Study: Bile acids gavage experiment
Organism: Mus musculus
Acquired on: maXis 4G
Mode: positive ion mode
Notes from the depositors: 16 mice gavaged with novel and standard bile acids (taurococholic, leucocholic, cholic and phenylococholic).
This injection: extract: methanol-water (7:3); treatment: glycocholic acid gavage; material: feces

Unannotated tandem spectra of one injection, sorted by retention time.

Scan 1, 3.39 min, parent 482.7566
# ProductMz, height
86.1033, 8
110.0758, 6
175.1206, 15
185.0919, 6
187.1450, 100
188.1503, 8
213.0895, 7
215.1396, 82
216.1402, 8
425.2145, 25

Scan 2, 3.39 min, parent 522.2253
# ProductMz, height
205.1346, 20
206.1182, 100
207.1224, 15
220.1355, 14
276.2079, 14
277.1917, 16
294.2177, 13
425.2395, 13
442.2687, 38
443.2735, 13

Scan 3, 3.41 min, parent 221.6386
# ProductMz, height
100.0798, 3
107.0533, 100
108.0573, 10
121.0684, 5
149.0625, 3
206.1179, 26
207.1222, 3

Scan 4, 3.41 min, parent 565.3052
# ProductMz, height
86.1012, 14
143.1224, 16
171.1126, 23
199.1092, 16
199.1818, 100
227.1749, 26
272.1237, 14
276.1582, 13
377.1843, 27
565.2972, 20

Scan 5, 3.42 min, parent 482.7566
# ProductMz, height
110.0740, 19
116.0757, 8
147.1177, 8
156.0788, 32
187.1466, 100
188.1477, 9
215.1370, 19
226.1185, 28
373.1879, 11
425.2138, 9

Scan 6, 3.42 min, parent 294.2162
# ProductMz, height
95.0952, 7
107.0532, 100
108.0535, 6
120.0847, 8
130.1291, 7
134.0998, 11
149.0611, 9
165.0849, 6
206.1175, 44
207.1214, 16

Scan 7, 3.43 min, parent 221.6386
# ProductMz, height
107.0532, 100
108.0572, 11
121.0687, 4
149.0614, 3
206.1178, 30
207.1222, 4

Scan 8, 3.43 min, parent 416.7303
# ProductMz, height
131.0843, 32
159.0900, 100
159.1147, 43
201.0874, 38
288.1176, 74
288.1677, 25
314.1743, 19
333.1908, 85
334.1941, 19
401.2020, 32

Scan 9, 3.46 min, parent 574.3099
# ProductMz, height
110.0745, 21
136.0789, 19
150.0932, 100
186.1172, 21
200.1371, 29
204.1263, 22
206.1161, 91
220.1347, 17
520.2769, 66
521.2839, 41

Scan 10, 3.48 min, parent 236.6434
# ProductMz, height
100.0788, 8
107.0537, 39
122.0397, 8
133.0689, 4
134.0991, 4
137.0632, 100
138.0658, 5
179.0706, 5
201.0557, 4
206.1159, 18

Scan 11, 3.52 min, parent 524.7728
# ProductMz, height
102.0610, 12
129.1048, 100
157.1000, 46
175.1204, 31
226.0848, 14
288.2009, 21
341.1103, 10
435.2729, 46
436.2769, 13
442.2660, 13

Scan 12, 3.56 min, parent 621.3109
# ProductMz, height
116.0744, 39
120.0834, 45
263.1383, 100
265.1534, 34
293.1478, 26
295.1645, 69
313.1776, 26
323.1591, 34
540.0038, 57
558.0157, 30

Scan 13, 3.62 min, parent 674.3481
# ProductMz, height
116.0724, 17
143.1206, 13
229.1000, 12
229.1546, 100
230.1631, 17
263.1367, 19
279.1237, 11
299.1699, 10
417.1213, 10
674.3457, 12

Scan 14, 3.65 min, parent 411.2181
# ProductMz, height
120.0840, 100
159.0935, 17
177.1034, 41
199.1104, 20
202.1070, 30
227.1019, 35
233.1639, 18
239.1039, 26
374.1714, 14
409.2153, 16

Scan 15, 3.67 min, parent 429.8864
# ProductMz, height
110.0752, 21
120.0844, 100
121.0883, 11
129.1059, 28
195.0892, 13
201.1256, 13
212.1014, 17
261.1564, 36
294.1551, 12
375.1973, 14

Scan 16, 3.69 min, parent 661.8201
# ProductMz, height
147.1139, 18
159.0936, 18
186.0879, 75
298.1033, 24
315.1298, 100
316.1313, 25
456.1869, 34
489.2654, 19
501.2121, 30
614.2901, 23

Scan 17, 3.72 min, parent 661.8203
# ProductMz, height
186.0893, 60
199.1845, 31
217.1378, 36
219.0844, 47
263.1371, 31
298.1002, 50
304.0976, 33
315.1298, 100
316.1345, 39
501.2085, 43

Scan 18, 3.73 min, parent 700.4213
# ProductMz, height
169.1357, 37
197.1300, 65
233.1511, 42
284.1610, 33
298.1762, 27
429.2701, 100
430.2736, 27
468.2791, 30
516.2985, 35
700.4187, 38

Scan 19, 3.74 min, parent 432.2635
# ProductMz, height
86.1028, 14
120.0844, 10
136.0783, 25
137.0832, 8
187.1065, 12
216.1222, 100
217.1258, 14
242.1364, 8
279.0982, 10
430.2445, 19

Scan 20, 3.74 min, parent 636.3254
# ProductMz, height
263.1387, 100
323.1587, 54
359.1798, 29
440.2170, 29
470.2262, 51
488.2377, 23
506.2477, 22
555.2803, 46
585.2911, 56
621.3114, 52

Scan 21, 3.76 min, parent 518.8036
# ProductMz, height
118.0909, 42
120.0866, 26
202.1195, 32
229.1541, 30
231.1702, 100
239.1369, 46
257.1511, 25
259.1646, 52
263.1389, 74
406.2347, 30

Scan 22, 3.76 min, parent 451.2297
# ProductMz, height
86.1008, 17
110.0756, 23
120.0842, 100
129.1037, 23
156.0790, 32
187.1452, 61
211.1405, 16
251.1527, 19
262.1159, 21
383.1842, 17

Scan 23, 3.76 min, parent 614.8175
# ProductMz, height
86.0976, 9
120.0855, 14
200.1004, 13
200.1463, 8
213.1262, 11
235.1059, 29
244.1295, 100
261.1602, 11
263.1008, 12
357.2153, 10

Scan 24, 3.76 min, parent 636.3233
# ProductMz, height
263.1387, 100
323.1573, 53
341.1684, 26
359.1827, 30
377.1920, 21
440.2187, 27
470.2280, 40
555.2814, 35
585.2922, 39
621.3145, 38

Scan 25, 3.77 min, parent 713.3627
# ProductMz, height
155.1196, 20
203.1218, 93
231.0897, 8
231.1169, 100
232.1212, 9
233.1171, 6
302.1536, 44
303.1563, 12
373.2234, 11
401.2164, 12

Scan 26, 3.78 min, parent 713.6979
# ProductMz, height
155.1223, 11
203.1234, 100
204.1252, 14
231.1152, 47
232.1222, 10
233.1145, 8
302.1530, 41
303.1527, 10
373.2237, 9
401.2155, 9

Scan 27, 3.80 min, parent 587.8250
# ProductMz, height
120.0872, 4
147.1141, 13
187.1452, 100
188.1483, 14
199.1797, 5
215.1413, 23
260.1997, 7
272.1769, 6
300.1686, 4
373.2744, 6

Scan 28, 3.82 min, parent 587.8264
# ProductMz, height
130.0900, 6
147.1144, 11
187.1456, 100
188.1469, 8
215.1394, 25
229.1512, 4
260.1974, 8
294.1806, 4
329.1745, 5
344.1206, 5

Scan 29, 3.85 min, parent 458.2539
# ProductMz, height
142.0901, 12
159.0940, 74
160.0960, 11
170.0610, 17
175.1196, 21
187.1081, 100
188.1075, 12
272.1322, 16
272.1788, 17
402.2463, 45

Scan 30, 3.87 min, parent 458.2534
# ProductMz, height
136.0415, 100
159.0951, 55
170.0598, 18
175.1210, 19
187.1087, 71
267.1713, 21
272.1352, 18
272.1723, 28
289.1597, 15
402.2417, 60

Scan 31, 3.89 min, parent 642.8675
# ProductMz, height
136.0777, 27
212.1050, 100
215.1394, 27
263.1355, 32
295.1394, 96
296.1369, 31
313.1490, 47
408.2230, 61
409.2112, 28
426.2353, 34

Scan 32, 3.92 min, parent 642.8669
# ProductMz, height
136.0791, 43
195.0771, 24
212.1027, 100
294.1787, 24
295.1398, 91
313.1476, 48
390.2137, 34
408.2206, 80
409.2108, 37
426.2356, 43

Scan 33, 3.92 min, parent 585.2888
# ProductMz, height
116.0764, 6
120.0847, 13
122.0640, 12
126.0589, 6
138.0573, 16
166.0514, 100
167.0551, 9
295.1627, 23
296.1656, 5
585.2941, 13

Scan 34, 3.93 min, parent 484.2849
# ProductMz, height
107.0521, 12
110.0746, 12
156.0775, 24
206.1176, 100
207.1206, 27
277.1928, 22
318.2169, 38
319.2031, 14
336.2257, 32
438.2930, 10

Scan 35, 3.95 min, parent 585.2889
# ProductMz, height
116.0731, 8
120.0830, 21
122.0629, 15
126.0559, 9
138.0590, 21
166.0515, 100
261.1646, 9
263.1360, 12
295.1635, 25
585.2933, 13

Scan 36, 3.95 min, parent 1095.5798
# ProductMz, height
482.2541, 11
500.2744, 12
567.3157, 15
568.3173, 11
597.3286, 27
633.3483, 45
634.3531, 18
651.3610, 100
652.3574, 28
673.3394, 9

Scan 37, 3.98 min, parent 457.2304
# ProductMz, height
107.0557, 20
126.0885, 18
138.0955, 17
144.1068, 17
166.0852, 17
206.1189, 100
207.1292, 22
217.0963, 16
292.1494, 17
309.1816, 23

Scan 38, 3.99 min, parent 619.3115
# ProductMz, height
116.0741, 11
201.1239, 29
218.1027, 19
229.1183, 25
263.1386, 88
331.1852, 82
359.1809, 100
360.1591, 18
360.1879, 18
506.2515, 21

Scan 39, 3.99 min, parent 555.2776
# ProductMz, height
120.0867, 17
136.0429, 100
137.0449, 13
201.1207, 14
221.1295, 18
231.1143, 10
265.1517, 30
273.1256, 10
289.1505, 12
511.2532, 12

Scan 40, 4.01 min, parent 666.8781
# ProductMz, height
120.0822, 17
147.1156, 16
191.1180, 87
201.0883, 18
219.1147, 100
263.1368, 19
290.1483, 40
329.1487, 21
347.2306, 18
574.3585, 18

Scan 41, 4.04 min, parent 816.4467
# ProductMz, height
136.0790, 11
169.1362, 15
197.1318, 13
229.1552, 100
293.1131, 29
296.1979, 11
392.1829, 20
425.2769, 37
489.2350, 15
588.2988, 14

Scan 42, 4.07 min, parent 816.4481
# ProductMz, height
229.1547, 100
233.1653, 16
261.1593, 59
374.2428, 45
392.1841, 18
425.2746, 26
489.2351, 19
489.2995, 22
588.2991, 22
589.3053, 12

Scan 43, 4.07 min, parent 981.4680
# ProductMz, height
229.1538, 24
482.2676, 27
489.3040, 23
567.3158, 24
597.3326, 53
615.3389, 19
633.3425, 49
650.3729, 41
651.3611, 100
652.3701, 34

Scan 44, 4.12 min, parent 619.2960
# ProductMz, height
116.0744, 63
120.0846, 73
215.1415, 37
218.1054, 66
233.1658, 36
263.1355, 59
311.1695, 52
329.1764, 57
477.9876, 42
540.0034, 100

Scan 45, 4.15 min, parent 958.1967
# ProductMz, height
286.1005, 20
304.1135, 22
339.1692, 11
357.1752, 72
367.1564, 27
375.1905, 24
385.1696, 100
386.1668, 20
403.1810, 32
404.1846, 14

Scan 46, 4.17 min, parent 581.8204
# ProductMz, height
136.0807, 16
175.1187, 24
185.1664, 100
186.1652, 22
213.1572, 38
234.1208, 16
288.2018, 15
327.2018, 32
474.2705, 18
579.3440, 23

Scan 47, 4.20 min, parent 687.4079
# ProductMz, height
183.1507, 100
199.1848, 49
211.1457, 47
217.1358, 28
227.1767, 25
233.1496, 43
245.1321, 24
312.1898, 23
341.1862, 34
443.2908, 86

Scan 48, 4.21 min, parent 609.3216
# ProductMz, height
107.0518, 14
206.1186, 100
236.1260, 15
277.1864, 29
278.1946, 12
359.1603, 18
440.2674, 14
441.2560, 31
458.2707, 23
466.2332, 24

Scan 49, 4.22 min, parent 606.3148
# ProductMz, height
206.1185, 100
207.1200, 12
236.1303, 12
277.1902, 60
440.2514, 52
441.2443, 24
442.2576, 7
458.2638, 36
459.2686, 10
606.3177, 8

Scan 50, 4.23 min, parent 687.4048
# ProductMz, height
86.1013, 17
110.0757, 13
120.0849, 21
183.1513, 18
195.0892, 12
199.1807, 100
211.1439, 19
227.1759, 69
263.1377, 18
443.2871, 24

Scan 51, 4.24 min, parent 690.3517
# ProductMz, height
120.0840, 10
199.1812, 83
227.1756, 100
228.1785, 15
304.1667, 14
326.2440, 14
383.2653, 15
417.2468, 16
502.3366, 12
530.3301, 14

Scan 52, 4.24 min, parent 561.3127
# ProductMz, height
183.1511, 17
187.1449, 100
188.1490, 13
215.1383, 39
229.1542, 10
263.1381, 29
299.1615, 11
305.1844, 13
333.1795, 16
344.1764, 10

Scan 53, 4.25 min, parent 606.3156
# ProductMz, height
116.0751, 29
120.0858, 23
186.1241, 19
206.1175, 100
214.1178, 27
222.1105, 20
277.1910, 68
293.1878, 22
440.2514, 41
458.2595, 48

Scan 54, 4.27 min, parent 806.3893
# ProductMz, height
219.1546, 19
245.0789, 90
246.0804, 20
326.1321, 21
344.1439, 100
345.1491, 25
439.2211, 40
457.2318, 56
458.2423, 22
570.3120, 43

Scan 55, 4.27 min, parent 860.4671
# ProductMz, height
159.0954, 22
244.1665, 100
245.1627, 24
261.1607, 20
357.2501, 15
447.2321, 17
555.3399, 32
669.3903, 21
782.4731, 21
860.4543, 24

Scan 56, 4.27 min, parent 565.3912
# ProductMz, height
86.1036, 13
120.0858, 13
136.0789, 17
175.1213, 25
180.1059, 10
186.1147, 10
249.1599, 12
303.1731, 12
563.3503, 10
565.3914, 100

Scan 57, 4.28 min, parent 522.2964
# ProductMz, height
116.0742, 13
120.0858, 22
157.0938, 10
177.0580, 11
233.1667, 34
257.1488, 10
263.1390, 100
264.1396, 17
404.2228, 11
435.2812, 10

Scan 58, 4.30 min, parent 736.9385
# ProductMz, height
199.1820, 18
249.1591, 51
261.1537, 19
277.1552, 100
278.1530, 26
390.2366, 69
391.2379, 28
461.2638, 15
503.3221, 41
504.3279, 16

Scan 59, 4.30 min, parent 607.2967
# ProductMz, height
86.1032, 25
116.0760, 17
120.0848, 15
129.1037, 17
204.0872, 100
263.1377, 54
277.1897, 16
317.1705, 63
345.1642, 30
359.1593, 22

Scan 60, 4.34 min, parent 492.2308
# ProductMz, height
86.1033, 9
116.0734, 34
120.0846, 100
149.0940, 8
184.0756, 40
201.1283, 8
202.0891, 16
249.1454, 13
293.2076, 10
410.2549, 8
